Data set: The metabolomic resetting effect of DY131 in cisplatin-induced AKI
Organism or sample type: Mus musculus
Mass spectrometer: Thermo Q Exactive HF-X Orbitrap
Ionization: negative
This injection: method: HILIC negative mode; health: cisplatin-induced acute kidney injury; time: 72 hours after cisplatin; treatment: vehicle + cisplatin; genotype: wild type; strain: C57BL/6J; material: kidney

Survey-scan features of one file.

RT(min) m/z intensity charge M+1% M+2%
1.37 127.039 4.3e5 - - -
1.37 196.010 3.0e5 - - -
1.38 272.059 6.9e5 1 13 -
1.38 902.602 3.0e5 1 62 -
1.40 192.032 4.5e5 - - -
1.47 258.044 5.1e5 1 11 -
1.49 194.049 1.3e6 1 9 -
1.50 142.013 4.0e5 - - -
1.53 356.103 3.0e5 - - -
1.59 171.102 7.6e6 1 9 -
1.59 134.046 2.3e6 1 5 -
1.59 241.082 1.6e6 1 13 -
1.59 301.103 4.2e5 1 21 -
1.59 127.112 3.4e5 - - -
1.61 111.019 9.2e6 - - -
1.61 766.538 2.9e6 1 44 -
1.61 738.508 1.7e6 1 49 -
1.61 555.273 1.3e6 - - -
1.61 748.526 1.3e6 1 49 -
1.61 772.527 1.2e6 1 50 -
1.61 149.046 1.1e6 - - -
1.61 206.012 9.9e5 - - -
1.61 101.023 8.0e5 - - -
1.61 789.526 7.3e5 - - -
1.61 747.514 6.7e5 - - -
1.61 790.537 6.0e5 1 53 -
1.61 774.543 5.6e5 1 43 -
1.61 770.514 5.4e5 - - -
1.61 283.264 4.0e5 1 23 -
1.62 129.018 5.3e6 1 6 -
1.62 173.008 2.5e6 1 6 -
1.62 142.997 2.3e6 - - -
1.62 99.007 1.6e6 - - -
1.62 145.013 1.1e6 - - -
1.62 175.983 6.8e5 - - -
1.62 175.024 5.4e5 - - -
1.64 233.029 1.9e6 1 9 -
1.64 255.232 1.0e6 1 17 -
1.64 279.232 7.1e5 1 22 -
1.64 281.248 6.7e5 1 19 -
1.65 764.523 2.9e6 1 45 -
1.65 113.023 2.4e6 - - -
1.65 788.521 1.4e6 - - -
1.65 85.028 7.4e5 - - -
1.65 177.039 7.3e5 - - -
1.65 131.034 6.2e5 - - -
1.65 750.541 5.3e5 - - -
1.65 115.039 3.4e5 - - -
1.67 135.970 2.1e6 - - -
1.67 722.512 1.6e6 1 44 27
1.67 87.007 1.6e6 - - -
1.67 746.512 1.3e6 - - -
1.67 762.507 1.3e6 1 45 -
1.67 192.032 7.6e5 - - -
1.67 373.295 5.6e5 1 24 -
1.67 786.509 5.0e5 1 50 -
1.67 509.289 4.9e5 - - -
1.67 556.275 4.1e5 1 22 -
1.68 151.060 3.9e5 - - -
1.70 103.002 8.1e5 - - -
1.71 157.086 5.0e6 1 9 -
1.86 287.088 3.8e5 1 15 -
1.86 282.992 3.4e5 1 13 -
1.88 227.067 1.3e6 1 11 -
1.91 133.049 6.0e5 - - -
2.00 205.028 1.0e6 - - -
2.04 121.028 8.7e5 - - -
2.09 112.003 3.1e5 - - -
2.10 507.271 6.8e5 - - -
2.10 239.016 5.4e5 1 7 -
2.15 841.579 4.2e5 - - -
2.16 208.027 5.2e6 1 6 4
2.16 124.006 1.1e6 - - -
2.18 842.589 5.5e5 - - -
2.19 140.009 7.9e5 - - -
2.19 844.608 5.2e5 - - -
2.24 137.985 3.6e6 - - -
2.25 137.035 6.0e5 - - -
2.27 87.007 1.1e7 1 3 -
2.27 102.018 9.0e5 - - -
2.27 204.069 4.9e5 - - -
2.30 188.019 3.1e5 - - -
2.31 131.070 3.8e6 1 7 -
2.31 816.577 1.8e6 1 59 -
2.31 190.035 1.1e6 - - -
2.31 818.591 9.3e5 - - -
2.38 177.039 7.7e5 - - -
2.38 819.591 3.7e5 - - -
2.41 792.577 6.1e5 1 50 -
2.41 147.029 3.3e5 - - -
2.42 210.043 4.1e6 1 7 5
2.48 180.999 3.9e5 - - -
2.48 159.029 3.3e5 - - -
2.54 141.016 8.7e5 - - -
2.54 202.071 3.4e5 - - -
2.56 300.039 2.6e6 1 9 4
2.57 197.031 1.6e7 1 6 1
2.57 165.004 6.3e5 - - -
2.57 154.025 4.7e5 - - -
2.59 149.044 3.0e6 - - -
2.59 209.066 2.0e6 - - -
2.59 119.034 1.4e6 - - -
2.59 113.023 8.1e5 - - -
2.62 152.082 3.5e5 - - -
2.63 106.980 1.0e6 - - -
2.65 124.990 1.1e8 1 2 4
2.65 94.980 3.5e6 - - -
2.65 79.956 1.0e6 - - -
2.65 874.596 6.7e5 1 52 -
2.66 912.576 3.4e5 1 52 -
2.66 124.606 3.4e5 - - -
2.68 555.273 3.9e6 1 31 -
2.69 772.528 2.8e6 1 51 -
2.69 876.609 1.6e6 1 56 24
2.69 770.514 1.1e6 1 54 -
2.69 531.271 4.3e5 - - -
2.69 206.971 3.4e5 - - -
2.69 848.582 3.0e5 - - -
2.71 748.525 1.9e6 1 50 -
2.71 244.975 1.3e6 1 10 -
2.71 750.542 9.8e5 1 47 -
2.71 99.044 6.3e5 - - -
2.71 890.592 6.0e5 1 49 -
2.71 824.582 4.7e5 1 49 -
2.71 888.578 4.6e5 1 42 -
2.71 93.033 3.4e5 - - -
2.72 746.512 2.6e6 1 49 -
2.72 892.608 6.9e5 1 61 26
2.74 117.055 1.7e7 1 6 -
2.74 850.594 4.5e6 1 59 19
2.74 868.605 1.2e6 1 51 -
2.75 722.512 3.0e6 1 42 -
2.75 509.289 1.4e6 1 30 -
2.77 864.573 4.1e6 1 56 30
2.77 826.594 6.1e5 1 53 23
2.78 840.577 3.2e6 1 52 -
2.78 788.521 2.3e6 1 53 -
2.78 790.539 9.7e5 1 46 -
2.78 206.049 5.7e5 - - -
2.80 766.538 6.3e6 1 47 14
2.80 764.523 5.7e6 1 43 -
2.80 786.508 7.3e5 1 57 -
2.80 724.525 5.7e5 1 42 -
2.81 842.589 2.6e6 1 50 -
2.81 762.507 2.6e6 1 46 -
2.81 507.271 2.5e6 1 28 -
2.83 738.508 4.6e6 1 45 -
2.83 844.608 2.2e6 1 50 19
2.83 736.492 4.6e5 - - -
2.84 802.594 4.7e5 1 52 -
2.86 816.577 7.1e6 1 46 -
2.86 818.591 2.9e6 1 43 12
2.87 740.522 1.8e6 1 45 -
2.87 742.538 9.5e5 1 46 -
2.87 790.558 5.2e5 1 50 -
2.89 792.577 2.0e6 1 54 14
2.89 984.590 5.1e5 1 62 -
2.89 982.576 3.6e5 1 61 -
2.90 361.124 1.3e6 1 17 -
2.90 714.506 1.1e6 1 39 30
2.90 976.622 7.5e5 1 41 20
2.90 1000.620 6.0e5 1 50 -
2.90 331.077 4.3e5 - - -
2.90 242.021 3.2e5 - - -
2.92 243.061 1.3e8 1 10 1
2.92 110.024 9.9e6 - - -
2.92 303.083 9.4e6 1 12 -
2.92 111.019 8.0e6 1 4 -
2.92 200.056 4.4e6 - - -
2.92 152.034 2.9e6 - - -
2.92 140.034 2.2e6 - - -
2.92 328.078 1.5e6 1 16 -
2.92 208.027 6.5e5 - - -
2.92 204.066 6.2e5 - - -
2.92 211.108 5.3e5 - - -
2.92 958.577 5.3e5 - - -
2.92 153.029 4.9e5 - - -
2.92 182.045 3.5e5 - - -
2.92 108.044 3.0e5 - - -
2.93 487.130 1.2e7 1 19 4
2.93 306.057 3.3e6 - - -
2.93 122.023 1.1e6 - - -
2.93 82.029 7.0e5 - - -
2.93 124.039 4.5e5 - - -
2.93 417.078 3.5e5 - - -
2.93 94.029 3.5e5 - - -
2.95 555.274 8.2e5 1 31 -
2.95 509.113 3.2e5 - - -
2.96 217.002 1.4e6 - - -
2.96 325.065 4.2e5 - - -
2.96 201.024 3.8e5 - - -
2.98 279.038 2.1e7 1 10 32
2.98 245.077 1.2e6 - - -
2.98 511.303 4.7e5 - - -
2.98 180.999 3.0e5 - - -
2.99 99.007 6.0e5 - - -
2.99 509.288 3.7e5 - - -
2.99 192.958 2.9e5 - - -
3.01 283.051 3.0e5 - - -
3.02 483.273 7.8e5 - - -
3.02 768.533 3.1e5 1 40 -
3.04 112.050 1.4e6 - - -
3.04 900.588 3.1e5 1 59 -
3.05 337.122 4.2e5 - - -
3.05 326.110 3.5e5 - - -
3.05 198.113 3.0e5 - - -
3.07 135.030 2.4e8 1 6 -
3.07 92.024 7.2e6 1 5 -
3.07 134.599 7.4e5 - - -
3.08 171.007 2.2e7 1 6 32
3.08 226.012 9.9e5 - - -
3.08 148.027 4.6e5 - - -
3.09 302.066 4.1e7 1 10 34
3.09 228.009 4.1e5 - - -
3.09 178.017 3.8e5 - - -
3.09 259.022 3.5e5 - - -
3.11 166.017 9.6e6 1 6 4
3.11 152.001 6.8e6 1 4 5
3.11 134.046 5.6e6 - - -
3.11 213.016 4.0e6 - - -
3.11 229.047 3.5e6 - - -
3.11 226.996 2.8e6 - - -
3.11 92.927 1.8e6 - - -
3.11 94.924 1.2e6 - - -
3.11 215.013 1.1e6 - - -
3.11 231.045 1.1e6 - - -
3.11 270.170 9.7e5 - - -
3.11 208.985 6.8e5 - - -
3.11 170.023 5.4e5 - - -
3.11 110.898 4.7e5 - - -
3.12 142.997 1.3e6 - - -
3.12 144.869 1.0e6 - - -
3.12 108.901 5.9e5 - - -
3.12 272.186 4.0e5 - - -
3.12 130.888 3.8e5 - - -
3.12 103.002 3.3e5 - - -
3.12 128.891 3.1e5 - - -
3.14 146.866 1.0e6 - - -
3.18 140.975 5.1e5 - - -
3.20 173.985 2.1e6 - - -
3.22 129.996 8.3e5 - - -
3.22 222.026 8.1e5 - - -
3.23 221.029 1.1e6 - - -
3.23 186.113 8.6e5 1 9 -
3.23 117.018 8.4e5 - - -
3.23 329.190 8.0e5 1 20 -
3.23 228.993 6.7e5 - - -
3.23 173.008 3.0e5 - - -
3.25 184.097 1.5e6 1 7 -
3.25 192.958 3.1e5 - - -
3.26 115.002 3.2e5 - - -
3.28 117.055 1.0e6 - - -
3.28 735.521 2.9e5 1 41 -
3.29 208.027 8.0e5 - - -
3.29 181.036 6.3e5 - - -
3.29 737.537 5.0e5 1 38 42
3.29 190.053 4.4e5 - - -
3.29 251.078 3.2e5 - - -
3.31 98.023 4.5e7 1 4 -
3.31 217.002 1.6e6 1 8 -
3.31 87.007 1.1e6 - - -
3.31 202.107 7.4e5 - - -
3.31 592.364 5.8e5 2 72 -
3.31 800.590 3.7e5 1 41 -
3.31 162.022 3.6e5 - - -
3.32 761.581 1.5e6 1 39 -
3.32 244.154 1.2e6 - - -
3.32 759.566 6.1e5 1 45 -
3.32 113.023 5.5e5 - - -
3.32 201.024 4.4e5 - - -
3.32 94.980 3.7e5 - - -
3.34 111.019 3.0e6 - - -
3.34 137.985 1.2e6 - - -
3.34 141.016 9.5e5 - - -
3.34 155.000 9.1e5 - - -
3.34 245.012 3.5e5 - - -
3.38 172.097 1.3e7 1 9 -
3.38 196.047 6.7e5 - - -
3.38 258.991 5.5e5 - - -
3.38 869.676 3.1e5 1 53 -
3.40 135.970 9.9e5 - - -
3.40 330.141 9.4e5 - - -
3.40 256.068 8.4e5 - - -
3.40 95.951 5.3e5 - - -
3.40 967.698 3.1e5 - - -
3.41 157.035 1.1e8 1 5 1
3.41 114.030 1.3e7 - - -
3.41 97.003 7.7e6 - - -
3.41 315.081 1.7e6 - - -
3.41 162.041 1.5e6 1 7 -
3.41 140.009 1.4e6 - - -
3.41 337.063 9.2e5 - - -
3.41 300.039 7.5e5 - - -
3.41 195.010 5.2e5 - - -
3.41 220.032 3.6e5 - - -
3.41 413.048 3.6e5 - - -
3.43 103.039 9.3e6 1 4 -
3.43 114.935 3.6e5 - - -
3.43 164.057 3.5e5 - - -
3.44 210.043 6.8e6 1 6 4
3.44 144.044 3.0e6 1 8 -
3.44 350.110 1.0e6 - - -
3.44 859.602 5.7e5 1 60 26
3.44 204.066 4.2e5 - - -
3.46 192.065 1.8e7 - - -
3.46 188.034 4.1e6 1 12 -
3.47 737.536 3.4e5 - - -
3.49 761.581 4.8e6 1 47 12
3.49 170.081 3.7e6 1 8 -
3.49 759.566 2.2e6 1 42 -
3.49 687.542 4.1e5 1 43 -
3.49 232.976 4.1e5 - - -
3.49 113.023 3.0e5 - - -
3.50 139.983 7.9e6 - - -
3.50 141.979 6.4e5 - - -
3.50 181.050 4.5e5 - - -
3.52 129.018 9.0e5 - - -
3.53 283.987 2.4e6 1 11 4
3.53 626.346 6.9e5 1 29 -
3.53 204.029 4.7e5 - - -
3.53 160.039 3.6e5 - - -
3.55 101.023 3.6e6 1 5 -
3.55 602.347 6.0e5 1 36 -
3.57 223.081 1.3e6 - - -
3.57 183.081 1.0e6 - - -
3.57 178.050 9.8e5 - - -
3.57 179.045 4.4e5 - - -
3.57 163.060 3.1e5 - - -
3.58 909.550 1.4e6 1 48 23
3.58 172.097 9.7e5 - - -
3.58 580.361 5.7e5 - - -
3.58 907.533 3.8e5 1 50 -
3.60 885.550 9.6e6 1 49 16
3.60 883.531 2.3e6 1 52 -
3.60 216.123 1.7e6 - - -
3.60 881.519 1.4e6 1 38 -
3.61 115.039 2.6e6 - - -
3.61 857.520 1.6e6 1 51 -
3.61 578.346 1.2e6 1 32 -
3.61 117.055 6.0e5 - - -
3.61 524.278 4.3e5 1 29 -
3.61 464.314 4.2e5 - - -
3.61 224.002 3.6e5 - - -
3.63 186.076 2.0e6 1 8 -
3.63 500.277 1.4e6 1 27 -
3.63 462.298 9.6e5 1 22 -
3.64 158.081 1.7e7 1 7 -
3.64 859.531 7.5e5 1 46 -
3.64 861.550 6.6e5 1 48 -
3.66 810.530 3.6e6 1 49 14
3.66 436.283 9.9e5 1 24 -
3.66 834.528 7.4e5 1 53 -
3.66 808.512 5.6e5 1 54 -
3.66 231.077 3.8e5 - - -
3.66 806.495 3.1e5 - - -
3.67 582.377 8.2e6 1 30 6
3.67 508.340 1.7e6 1 25 -
3.67 190.053 9.3e5 - - -
3.69 214.107 1.5e6 1 11 -
3.69 580.361 1.2e6 - - -
3.69 782.498 9.1e5 1 59 20
3.69 833.519 3.6e5 - - -
3.70 578.346 7.3e5 - - -
3.70 514.285 3.5e5 - - -
3.72 554.347 1.8e7 1 28 5
3.72 156.066 1.2e7 1 7 -
3.72 786.528 6.5e5 1 39 -
3.72 255.232 5.2e5 1 16 -
3.72 593.355 3.3e5 1 31 -
3.73 480.309 5.4e6 1 24 4
3.73 566.382 4.0e5 - - -
3.76 212.092 5.0e5 - - -
3.78 162.022 4.1e6 1 6 4
3.78 540.367 2.7e6 1 26 -
3.78 478.293 1.9e6 1 29 -
3.78 466.331 8.9e5 1 27 -
3.81 452.279 2.4e6 1 23 -
3.81 464.313 1.1e6 1 26 -
3.81 148.006 3.1e5 - - -
3.84 112.039 1.1e6 - - -
3.85 438.298 2.3e6 1 25 4
3.87 142.050 1.1e6 - - -
3.88 584.393 3.2e5 - - -
3.92 151.025 2.5e7 1 5 -
3.92 144.065 1.3e7 1 7 -
3.92 322.949 2.4e6 - - -
3.92 324.946 2.3e6 - - -
3.92 326.943 8.0e5 - - -
3.92 286.972 4.3e5 - - -
3.93 231.991 1.2e6 - - -
3.93 210.016 4.1e5 - - -
3.95 267.073 1.0e8 1 11 1
3.95 535.154 4.4e6 1 21 5
3.95 135.030 3.9e6 - - -
3.95 330.069 9.3e5 - - -
3.95 803.235 4.8e5 1 36 -
3.95 303.049 3.7e5 - - -
3.96 142.050 1.6e7 1 6 -
3.99 357.105 6.1e5 - - -
4.01 89.023 2.1e8 1 3 1
